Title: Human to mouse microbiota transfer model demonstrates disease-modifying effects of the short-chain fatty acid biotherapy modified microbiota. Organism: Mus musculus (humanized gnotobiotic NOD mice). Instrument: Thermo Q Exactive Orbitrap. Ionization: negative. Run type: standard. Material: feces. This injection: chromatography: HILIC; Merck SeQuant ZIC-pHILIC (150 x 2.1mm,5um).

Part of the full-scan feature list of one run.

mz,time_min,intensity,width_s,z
127.0764,6.72,4.2e4,13,-
136.0713,6.72,4.0e4,35,-
310.0884,6.74,1.5e5,8,-
453.3342,6.74,1.4e5,52,-
172.0252,6.74,1.3e5,7,-
108.9961,6.74,1.1e5,27,-
250.1300,6.74,1.0e5,8,-
189.0670,6.74,9.2e4,6,-
244.1168,6.74,8.5e4,7,-
460.0152,6.74,7.8e4,9,-
742.4996,6.74,7.6e4,17,-
173.0455,6.74,5.9e4,12,-
237.1109,6.74,4.9e4,26,-
498.3072,6.74,4.9e4,9,-
187.0601,6.74,4.6e4,7,-
113.0605,6.74,4.6e4,7,-
517.3313,6.74,3.9e4,19,-
199.0611,6.74,3.4e4,15,-
92.0654,6.74,3.1e4,21,-
185.0454,6.74,3.0e4,34,-
473.3103,6.75,1.3e5,47,1
99.0450,6.75,1.1e5,8,-
171.0664,6.75,1.0e5,37,-
714.4753,6.75,1.0e5,31,-
330.9222,6.75,9.4e4,8,-
196.0614,6.75,9.1e4,7,-
250.1447,6.75,7.8e4,104,-
137.0243,6.75,6.9e4,33,-
297.2443,6.75,6.7e4,6,-
182.9234,6.75,5.3e4,13,-
111.0198,6.75,5.3e4,10,-
138.0560,6.75,3.0e4,10,-
206.0091,6.77,1.6e5,6,-
243.1601,6.77,1.6e5,6,-
221.0819,6.77,1.1e5,54,-
167.0350,6.77,9.2e4,7,-
165.9967,6.77,7.0e4,7,-
110.0246,6.77,6.3e4,36,-
264.0511,6.77,5.2e4,22,-
279.2325,6.77,5.1e4,19,-
147.0667,6.77,4.8e4,21,-
269.2484,6.77,4.8e4,10,-
227.1661,6.77,3.5e4,23,-
109.0406,6.78,1.4e5,7,-
121.0513,6.78,1.1e5,6,-
107.0362,6.78,1.1e5,7,-
163.0622,6.78,8.6e4,3,-
132.0566,6.78,8.6e4,9,-
145.0869,6.78,6.7e4,11,-
188.0353,6.78,5.8e4,7,-
170.0822,6.78,5.7e4,23,-
124.0015,6.78,4.8e4,21,-
202.0179,6.78,3.9e4,6,-
189.0770,6.78,3.7e4,10,-
119.0502,6.78,3.5e4,20,-
419.8727,6.80,3.2e4,6,-
319.0311,6.83,3.3e4,11,-
125.0240,6.84,1.1e5,18,-
558.9753,6.84,9.5e4,13,1
664.9394,6.84,8.5e4,13,1
241.0502,6.84,3.6e4,16,-
299.0430,6.84,3.3e4,5,-
279.0400,6.84,3.2e4,12,-
580.9571,6.86,1.0e5,12,-
574.9461,6.86,5.6e4,11,-
306.0832,6.86,5.4e4,16,-
430.1258,6.86,3.9e4,12,-
295.1817,6.86,2.9e4,43,-
321.0087,6.88,1.0e5,13,-
126.0326,6.88,9.5e4,13,-
363.0184,6.88,4.2e4,11,-
132.9293,6.88,3.1e4,9,-
423.0338,6.88,2.9e4,8,-
409.0214,6.89,1.2e5,13,-
323.0069,6.89,9.9e4,13,-
514.9838,6.89,8.7e4,11,-
505.1549,6.89,5.5e4,7,-
490.9664,6.89,5.4e4,9,-
536.9933,6.89,4.6e4,12,-
596.9305,6.89,3.8e4,11,-
680.9109,6.89,3.8e4,15,-
633.0993,6.89,3.7e4,7,-
218.0937,6.89,3.3e4,14,-
386.1819,6.89,3.2e4,17,-
411.1887,6.89,3.0e4,10,-
474.9928,6.91,1.6e5,13,-
127.0512,6.91,1.2e5,11,-
385.0027,6.91,4.9e4,11,-
468.9823,6.91,4.2e4,12,-
452.1703,6.91,4.0e4,9,-
341.0392,6.91,3.1e4,9,-
307.0548,6.92,1.2e5,12,-
125.0451,6.92,1.1e5,12,-
453.0111,6.92,9.5e4,13,-
125.0484,6.92,6.0e4,13,-
287.0888,6.92,5.6e4,8,-
361.0005,6.92,4.3e4,11,-
598.9660,6.92,2.9e4,10,-
686.9201,6.94,4.4e4,14,-
391.0368,6.94,3.0e4,11,-
233.0545,6.94,3.0e4,12,-
517.3321,6.95,3.0e4,11,-
271.0612,6.95,3.0e4,18,-
436.1354,6.97,5.3e4,12,-
527.9733,6.97,3.1e4,11,-
299.0302,6.99,4.2e4,13,-
261.9306,7.00,4.3e4,28,-
105.0555,7.02,7.4e4,9,-
186.1135,7.03,1.5e5,13,-
107.0361,7.03,1.1e5,8,-
117.0396,7.05,3.3e4,17,-
117.0684,7.07,4.1e4,14,-
285.0990,7.07,3.8e4,13,-
214.0985,7.08,9.0e4,17,-
117.0626,7.08,4.1e4,10,-
117.0642,7.08,4.1e4,14,-
540.8111,7.08,3.6e4,11,-
117.0487,7.08,3.6e4,10,-
283.0835,7.10,1.6e5,22,1
373.1148,7.10,5.9e4,23,-
255.0883,7.10,3.3e4,25,-
525.3292,7.10,3.0e4,17,-
214.8326,7.11,4.0e4,21,-
324.9140,7.14,1.5e5,16,-
368.9040,7.14,3.5e4,15,-
258.9422,7.14,3.0e4,19,-
256.0202,7.16,1.4e5,14,-
430.8779,7.16,1.2e5,17,-
216.0276,7.16,1.1e5,14,-
156.9753,7.16,7.0e4,14,-
300.0102,7.16,4.2e4,13,-
602.8135,7.16,3.9e4,13,-
138.0672,7.16,2.9e4,23,-
321.9920,7.18,1.4e5,15,-
192.0667,7.18,1.3e5,4,-
278.0282,7.18,1.2e5,14,-
132.0567,7.18,6.0e4,8,-
512.8249,7.18,3.8e4,15,-
124.0517,7.18,2.9e4,27,-
150.0560,7.19,9.7e4,15,-
168.9752,7.19,8.5e4,10,-
223.0723,7.19,7.3e4,14,-
536.8413,7.19,5.3e4,14,-
132.0455,7.19,4.2e4,17,-
406.8605,7.19,3.9e4,20,-
446.8527,7.19,3.8e4,15,-
340.8882,7.19,3.7e4,18,-
398.9381,7.19,3.3e4,13,-
157.9706,7.21,1.3e5,15,-
496.8502,7.21,1.0e5,15,-
218.9497,7.21,1.0e5,15,-
120.0453,7.21,6.6e4,19,-
221.0177,7.21,5.4e4,9,-
552.8156,7.21,3.2e4,11,-
147.0176,7.21,2.9e4,13,-
187.0099,7.22,1.5e5,11,-
209.0179,7.22,1.4e5,12,-
210.0131,7.24,8.6e4,12,-
252.9817,7.24,5.0e4,11,-
273.0607,7.24,4.9e4,10,-
464.9103,7.24,4.1e4,10,-
300.8958,7.24,3.4e4,13,-
292.9747,7.24,3.2e4,10,-
125.0261,7.26,9.5e4,12,-
125.0432,7.26,8.3e4,10,-
126.0327,7.26,8.1e4,12,-
136.0517,7.26,7.8e4,5,-
132.0566,7.26,7.8e4,6,-
163.0622,7.26,7.3e4,4,-
175.0620,7.26,3.9e4,11,-
134.0361,7.26,3.3e4,6,-
261.1371,7.27,3.6e4,107,-
136.0403,7.29,1.1e5,13,-
96.9849,7.29,3.0e4,194,-
95.9801,7.30,1.0e5,69,-
125.0515,7.30,5.4e4,10,-
358.9457,7.30,3.2e4,13,-
288.8965,7.32,4.2e4,18,-
298.6916,7.32,4.1e4,19,-
212.8348,7.37,3.6e4,93,-
221.0567,7.38,6.6e4,13,-
153.9815,7.40,1.1e5,12,-
298.1898,7.40,8.1e4,58,-
88.0484,7.41,5.2e4,15,-
100.9948,7.41,2.9e4,43,-
379.8810,7.43,4.6e4,68,-
432.8152,7.43,3.4e4,54,-
372.8782,7.43,3.3e4,128,-
203.1020,7.54,9.2e4,21,-
169.9287,7.54,2.9e4,171,-
329.8831,7.54,2.9e4,51,-
288.8858,7.56,3.0e4,11,-
192.0666,7.57,1.0e5,5,-
148.0516,7.57,4.3e4,7,-
124.0514,7.57,4.1e4,5,-
189.0670,7.61,6.1e4,16,-
597.3863,7.61,5.7e4,98,-
419.8734,7.61,3.5e4,63,-
165.0556,7.62,6.2e4,15,-
132.0567,7.65,1.3e5,6,-
